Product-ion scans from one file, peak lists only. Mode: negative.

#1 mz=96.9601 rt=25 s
78.9588 <5>
79.9571 <4>
96.9601 <100>

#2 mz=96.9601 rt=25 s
78.9589 <10>
79.9572 <4>
96.9602 <100>

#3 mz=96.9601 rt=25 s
78.9589 <16>
96.9601 <100>

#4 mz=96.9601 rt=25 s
78.9587 <19>
96.9599 <100>

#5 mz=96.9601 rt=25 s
89.0243 <14>
96.9601 <100>

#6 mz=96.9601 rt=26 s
78.9588 <4>
79.9571 <4>
96.9601 <100>

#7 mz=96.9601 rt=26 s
78.9589 <17>
96.9602 <100>

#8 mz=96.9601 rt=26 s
78.9588 <13>
96.9601 <100>

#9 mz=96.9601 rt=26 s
78.9589 <17>
96.9601 <100>

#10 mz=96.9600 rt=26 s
78.9588 <15>
96.9601 <100>

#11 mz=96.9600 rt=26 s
78.9589 <4>
79.9572 <4>
96.9601 <100>

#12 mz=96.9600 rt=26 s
78.9587 <9>
96.9600 <100>

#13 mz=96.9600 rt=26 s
78.9588 <23>
96.9601 <100>

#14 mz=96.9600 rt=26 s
78.9589 <13>
96.9601 <100>

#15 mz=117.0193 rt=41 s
73.0293 <100>

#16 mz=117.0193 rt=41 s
73.0292 <100>

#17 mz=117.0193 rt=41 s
73.0293 <100>
117.0193 <22>

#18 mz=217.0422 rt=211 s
217.0423 <100>

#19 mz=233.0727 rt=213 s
83.0605 <5>
84.9598 <7>
97.9915 <10>
102.0340 <100>
110.0202 <30>
111.0204 <8>
111.0392 <22>
113.9638 <17>
125.9864 <26>
139.0181 <8>
143.9970 <7>
144.9823 <6>
145.0354 <14>
147.0310 <8>
154.9904 <23>
167.0130 <42>
171.9931 <6>
182.9854 <12>
184.0032 <6>
194.1154 <5>
219.0572 <8>
233.0727 <6>

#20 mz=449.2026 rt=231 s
449.2027 <100>

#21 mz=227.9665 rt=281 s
78.9185 <100>
227.9663 <35>

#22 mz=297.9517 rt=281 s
80.9166 <43>
229.9645 <100>
297.9518 <7>

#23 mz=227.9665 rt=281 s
78.9186 <100>
227.9666 <36>

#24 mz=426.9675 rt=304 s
426.9674 <100>

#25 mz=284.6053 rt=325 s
256.2998 <100>
257.3031 <20>
284.6053 <6>

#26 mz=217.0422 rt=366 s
217.0423 <100>

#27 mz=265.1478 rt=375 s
265.1477 <100>

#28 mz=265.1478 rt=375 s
96.9600 <26>
265.1477 <100>

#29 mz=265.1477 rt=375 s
96.9600 <20>
265.1479 <100>

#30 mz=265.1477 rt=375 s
96.9600 <22>
265.1479 <100>

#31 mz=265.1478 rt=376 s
96.9601 <18>
265.1479 <100>

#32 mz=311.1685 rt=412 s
174.9561 <8>
183.0116 <2>
311.1687 <100>

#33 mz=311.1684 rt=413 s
311.1684 <100>

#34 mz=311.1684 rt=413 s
174.9558 <8>
183.0114 <2>
311.1686 <100>

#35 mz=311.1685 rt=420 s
174.9560 <7>
311.1687 <100>

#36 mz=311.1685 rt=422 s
174.9561 <7>
311.1687 <100>

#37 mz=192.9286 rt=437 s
90.9333 <100>

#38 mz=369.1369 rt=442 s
99.9258 <4>
115.9207 <26>
116.9286 <3>
369.1374 <100>

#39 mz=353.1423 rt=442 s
99.9258 <18>
115.9207 <11>
116.9285 <29>
353.1431 <100>

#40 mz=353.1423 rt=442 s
99.9257 <18>
115.9206 <12>
116.9285 <35>
353.1431 <100>

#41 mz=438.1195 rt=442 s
438.1195 <100>

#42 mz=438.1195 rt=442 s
99.9257 <16>
115.9207 <11>
116.9285 <26>
353.1425 <100>
438.1199 <33>

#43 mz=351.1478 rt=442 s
351.1478 <100>

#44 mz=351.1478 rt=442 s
97.9312 <15>
113.9261 <10>
114.9340 <25>
146.9659 <3>
351.1481 <100>

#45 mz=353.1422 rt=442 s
351.1478 <5>
353.1422 <100>

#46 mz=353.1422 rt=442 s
99.9257 <18>
115.9206 <11>
116.9285 <31>
353.1433 <100>

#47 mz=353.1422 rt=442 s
99.9257 <18>
115.9206 <12>
116.9284 <33>
353.1424 <100>

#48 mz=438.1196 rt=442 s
99.9258 <16>
115.9207 <10>
116.9286 <26>
353.1426 <100>
438.1200 <34>

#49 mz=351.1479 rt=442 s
97.9313 <15>
113.9262 <10>
114.9341 <25>
146.9660 <3>
351.1483 <100>

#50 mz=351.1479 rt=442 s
97.9313 <16>
113.9262 <11>
114.9340 <27>
146.9659 <3>
351.1483 <100>

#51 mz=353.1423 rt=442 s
99.9258 <22>
115.9207 <14>
116.9286 <38>
353.1429 <100>

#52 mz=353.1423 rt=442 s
99.9258 <16>
115.9207 <10>
116.9286 <28>
353.1429 <100>

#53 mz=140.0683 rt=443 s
80.9479 <32>
82.9449 <16>
90.9767 <100>
140.0683 <23>

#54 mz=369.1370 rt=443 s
369.1368 <100>

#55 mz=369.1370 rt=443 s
99.9257 <6>
115.9207 <35>
116.9285 <3>
369.1376 <100>

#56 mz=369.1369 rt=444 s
99.9258 <6>
115.9207 <33>
116.9286 <3>
369.1373 <100>

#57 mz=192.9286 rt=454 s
90.9334 <100>

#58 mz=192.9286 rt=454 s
90.9334 <100>

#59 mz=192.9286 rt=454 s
90.9334 <100>

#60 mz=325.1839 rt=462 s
183.0120 <4>
304.9829 <2>
325.1843 <100>

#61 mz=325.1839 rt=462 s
183.0118 <4>
304.9828 <2>
325.1843 <100>

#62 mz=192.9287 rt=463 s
90.9334 <100>

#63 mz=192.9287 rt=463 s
90.9335 <100>
